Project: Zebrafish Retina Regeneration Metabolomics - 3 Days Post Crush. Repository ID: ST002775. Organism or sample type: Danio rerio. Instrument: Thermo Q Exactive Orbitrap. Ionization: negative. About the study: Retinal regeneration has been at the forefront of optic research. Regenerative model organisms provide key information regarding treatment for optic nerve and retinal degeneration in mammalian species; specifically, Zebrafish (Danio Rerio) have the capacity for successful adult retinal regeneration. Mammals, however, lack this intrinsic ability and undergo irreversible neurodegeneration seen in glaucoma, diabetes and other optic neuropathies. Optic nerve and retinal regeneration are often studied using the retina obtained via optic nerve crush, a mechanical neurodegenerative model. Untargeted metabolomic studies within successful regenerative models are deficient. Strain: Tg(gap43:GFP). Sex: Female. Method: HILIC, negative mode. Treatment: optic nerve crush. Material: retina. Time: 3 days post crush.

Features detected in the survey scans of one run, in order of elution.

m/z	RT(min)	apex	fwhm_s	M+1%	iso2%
249.150	3.80	4.3e4	36	-	-
130.095	3.80	4.0e4	76	-	-
242.873	3.80	3.1e4	26	-	-
171.832	3.81	1.1e5	65	-	-
288.910	3.81	4.7e4	8	-	-
214.880	3.81	2.8e4	17	-	-
167.065	3.81	2.8e4	7	-	-
370.924	3.83	4.3e4	25	-	-
112.921	3.83	4.3e4	47	-	-
135.056	3.83	2.6e4	18	-	-
330.920	3.85	4.3e4	45	-	-
158.910	3.85	4.2e4	7	-	-
180.041	3.85	3.6e4	28	-	-
178.972	3.85	3.4e4	16	-	-
136.040	3.85	3.2e4	29	-	-
163.039	3.85	3.2e4	12	-	-
162.893	3.85	3.1e4	14	-	-
228.205	3.85	3.0e4	21	-	-
293.946	3.85	2.9e4	14	-	-
230.917	3.85	2.7e4	10	-	-
238.913	3.87	2.3e5	107	-	-
214.884	3.87	4.5e4	47	-	-
155.873	3.88	1.1e5	70	-	-
164.837	3.90	1.7e5	39	-	-
155.865	3.90	1.2e5	109	-	-
208.845	3.90	1.2e5	27	-	-
339.797	3.90	9.5e4	91	-	-
138.889	3.90	7.7e4	25	-	-
270.799	3.90	7.6e4	42	-	-
168.831	3.90	6.4e4	36	-	-
259.817	3.90	5.5e4	7	-	-
317.891	3.90	5.0e4	63	-	-
221.182	3.90	4.4e4	35	-	-
177.905	3.90	4.0e4	61	-	-
144.959	3.90	3.9e4	8	-	-
264.950	3.90	3.9e4	27	-	-
174.828	3.90	3.5e4	16	-	-
350.761	3.90	3.4e4	25	-	-
235.828	3.90	3.2e4	26	-	-
153.868	3.92	2.2e5	22	-	-
166.834	3.92	1.8e5	37	-	-
166.836	3.92	1.5e5	34	-	-
257.820	3.92	1.4e5	10	-	-
210.842	3.92	1.4e5	47	-	-
268.802	3.92	1.4e5	31	-	-
255.822	3.92	1.2e5	12	-	-
154.880	3.92	1.0e5	32	-	-
108.901	3.92	1.0e5	8	-	-
266.804	3.92	1.0e5	15	-	-
336.797	3.92	9.2e4	79	-	-
189.861	3.92	9.1e4	53	-	-
320.063	3.92	8.7e4	82	-	-
96.921	3.92	7.5e4	17	-	-
156.925	3.92	7.2e4	53	-	-
110.898	3.92	5.2e4	74	-	-
191.857	3.92	5.0e4	27	-	-
173.829	3.92	4.9e4	51	-	-
292.802	3.92	4.8e4	80	-	-
317.831	3.92	4.8e4	49	-	-
218.035	3.92	4.6e4	52	-	-
144.869	3.92	4.3e4	9	-	-
153.052	3.92	4.3e4	31	-	-
239.906	3.92	4.1e4	6	-	-
174.964	3.92	4.0e4	32	-	-
328.169	3.92	3.7e4	49	-	-
139.014	3.92	3.4e4	4	-	-
177.884	3.92	3.2e4	15	-	-
179.902	3.92	3.2e4	9	-	-
69.008	3.92	2.9e4	4	-	-
212.887	3.94	6.6e4	48	-	-
132.945	3.94	5.7e4	93	-	-
131.956	3.94	5.6e4	75	-	-
245.959	3.94	5.1e4	104	-	-
215.129	3.94	3.7e4	16	-	-
330.157	3.94	3.6e4	8	-	-
212.839	3.95	6.5e4	45	-	-
208.145	3.95	5.5e4	4	-	-
338.796	3.97	1.5e5	95	-	-
152.002	3.97	1.1e5	9	-	-
138.859	3.97	4.4e4	52	-	-
325.185	3.97	3.4e4	10	-	-
132.923	3.99	2.4e5	14	-	-
340.797	4.01	2.3e5	91	20	-
169.833	4.01	2.3e5	40	-	-
316.891	4.01	2.0e5	83	-	-
136.861	4.01	8.8e4	65	-	-
191.858	4.01	6.5e4	10	-	-
236.871	4.01	4.0e4	19	-	-
208.825	4.01	4.0e4	71	-	-
297.244	4.01	3.4e4	10	-	-
251.149	4.01	2.5e4	5	-	-
334.798	4.02	1.2e5	88	-	-
158.910	4.02	3.8e4	9	-	-
170.091	4.02	3.2e4	10	-	-
272.821	4.02	3.0e4	7	-	-
171.830	4.04	6.7e4	65	-	-
158.942	4.04	6.3e4	12	-	-
169.835	4.04	5.5e4	37	-	-
342.799	4.06	8.1e4	77	-	-
150.041	4.06	6.8e4	4	-	-
403.982	4.06	5.1e4	18	-	-
294.987	4.06	4.8e4	21	-	-
290.884	4.08	1.1e5	63	-	-
322.023	4.08	1.0e5	19	-	-
270.943	4.08	9.5e4	19	-	-
292.881	4.08	9.2e4	31	-	-
346.067	4.08	8.0e4	18	-	-
368.861	4.08	5.1e4	59	-	-
312.014	4.08	4.7e4	10	-	-
287.970	4.08	4.0e4	19	-	-
312.990	4.08	2.9e4	13	-	-
166.050	4.08	2.5e4	9	-	-
211.929	4.09	2.5e5	36	-	-
324.020	4.09	4.1e4	6	-	-
156.920	4.09	3.7e4	13	-	-
215.877	4.11	1.0e5	54	-	-
209.823	4.11	4.5e4	99	-	-
315.834	4.13	8.6e4	41	-	-
140.011	4.13	7.4e4	63	-	-
352.848	4.13	5.2e4	55	-	-
269.980	4.13	4.1e4	17	-	-
236.905	4.13	2.6e4	8	-	-
213.926	4.15	9.4e4	36	-	-
170.091	4.15	5.3e4	9	-	-
245.800	4.15	4.8e4	61	-	-
117.926	4.15	3.8e4	21	-	-
267.074	4.16	5.2e4	52	-	-
275.037	4.16	4.9e4	70	-	-
144.020	4.16	4.2e4	5	-	-
69.008	4.16	3.8e4	22	-	-
194.111	4.16	3.3e4	23	-	-
221.082	4.16	2.9e4	15	-	-
234.907	4.16	2.6e4	13	-	-
88.039	4.18	2.7e4	7	-	-
132.923	4.20	2.2e5	10	-	-
175.001	4.20	1.5e5	52	-	-
177.903	4.20	8.5e4	53	-	-
269.249	4.20	4.9e4	26	-	-
249.150	4.20	3.7e4	13	-	-
139.050	4.20	3.2e4	9	-	-
177.905	4.20	2.7e4	7	-	-
104.024	4.22	2.2e5	147	-	-
174.828	4.22	4.6e4	14	-	-
186.887	4.22	4.5e4	40	-	-
158.942	4.23	5.2e4	5	-	-
165.022	4.23	2.8e4	6	-	-
168.836	4.25	1.2e5	47	-	-
350.851	4.27	1.2e5	58	-	-
116.936	4.27	4.3e4	6	-	-
136.862	4.29	2.0e5	81	-	-
136.892	4.29	1.5e5	15	-	-
144.056	4.29	5.9e4	141	-	-
173.045	4.29	4.5e4	52	-	-
161.842	4.29	3.0e4	6	-	-
170.082	4.30	1.5e5	47	-	-
187.884	4.30	1.3e5	46	-	-
170.091	4.30	4.8e4	6	-	-
312.014	4.30	2.8e4	9	-	-
267.850	4.30	2.7e4	8	-	-
246.957	4.30	2.5e4	8	-	-
191.092	4.32	3.6e4	35	-	-
189.881	4.34	8.5e4	45	-	-
214.880	4.34	4.3e4	30	-	-
221.082	4.34	3.3e4	15	-	-
265.853	4.36	6.2e4	60	-	-
148.051	4.36	5.9e4	127	-	-
410.818	4.36	5.9e4	66	-	-
172.831	4.36	5.8e4	39	-	-
374.855	4.36	4.0e4	10	-	-
212.021	4.37	1.1e5	64	-	-
512.839	4.37	5.6e4	31	-	-
271.999	4.37	5.1e4	99	-	-
170.887	4.39	7.4e4	30	-	-
294.889	4.39	7.4e4	32	-	-
71.013	4.39	4.5e4	103	-	-
116.935	4.39	3.9e4	9	-	-
186.158	4.39	3.2e4	34	-	-
412.815	4.39	2.9e4	6	-	-
332.885	4.39	2.8e4	20	-	-
434.862	4.41	1.8e5	29	-	-
174.946	4.41	1.8e5	70	-	-
314.928	4.41	1.7e5	32	-	-
116.930	4.41	1.4e5	6	-	-
293.892	4.41	1.1e5	32	-	-
168.890	4.41	1.0e5	31	-	-
370.924	4.41	7.3e4	29	-	-
116.914	4.41	5.5e4	28	-	-
157.872	4.41	4.1e4	16	-	-
110.984	4.41	4.1e4	96	-	-
316.983	4.41	4.1e4	25	-	-
251.149	4.41	2.7e4	5	-	-
311.902	4.42	2.6e5	34	11	-
256.961	4.42	2.4e5	30	-	-
334.939	4.42	1.3e5	21	-	-
398.900	4.42	6.3e4	27	-	-
214.018	4.42	4.8e4	61	-	-
293.946	4.42	4.3e4	28	-	-
146.053	4.42	3.2e4	20	-	-
170.833	4.44	2.0e5	48	-	-
132.923	4.44	2.0e5	21	-	-
